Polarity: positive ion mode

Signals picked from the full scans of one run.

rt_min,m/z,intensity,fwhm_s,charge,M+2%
3.98,721.292,2.3e4,3,-,-
3.98,634.896,2.1e4,3,-,-
3.98,757.311,2.1e4,3,-,-
3.98,688.556,1.9e4,2,-,-
3.98,508.114,1.5e4,2,-,-
3.98,832.840,1.3e4,2,3,-
3.98,782.565,1.2e4,13,-,-
3.98,758.568,1.1e4,21,-,-
3.98,636.135,9.5e3,1,-,-
3.98,615.374,7.9e3,2,-,-
3.98,636.388,7.4e3,1,-,-
3.98,631.863,7.0e3,1,-,-
3.98,632.116,5.0e3,1,-,-
3.98,640.394,7.0e4,2,1,-
3.98,638.904,6.1e4,2,2,-
3.98,640.143,5.4e4,2,2,-
3.98,515.921,3.5e4,2,-,-
3.98,641.640,3.1e4,2,-,-
3.98,639.659,2.5e4,2,-,-
3.98,515.719,2.5e4,2,-,-
3.98,845.857,2.4e4,2,3,-
3.98,640.897,2.2e4,2,-,-
3.98,641.892,2.1e4,2,-,-
3.98,514.934,2.1e4,2,-,-
3.98,516.916,2.0e4,2,-,-
3.98,516.122,2.0e4,2,-,-
3.98,847.512,1.9e4,1,3,-
3.98,514.733,1.5e4,2,-,-
3.98,512.515,1.5e4,2,-,-
3.98,512.314,1.4e4,2,-,-
3.98,515.133,1.4e4,2,-,-
3.98,846.862,1.3e4,2,-,-
3.98,511.527,1.2e4,2,-,-
3.98,635.151,1.1e4,1,-,-
3.98,516.323,9.6e3,1,-,-
3.98,517.698,8.2e3,2,-,-
3.98,511.324,8.0e3,2,-,-
3.98,642.618,8.0e3,2,-,-
3.98,511.728,7.5e3,1,-,-
3.98,517.318,6.2e3,1,-,-
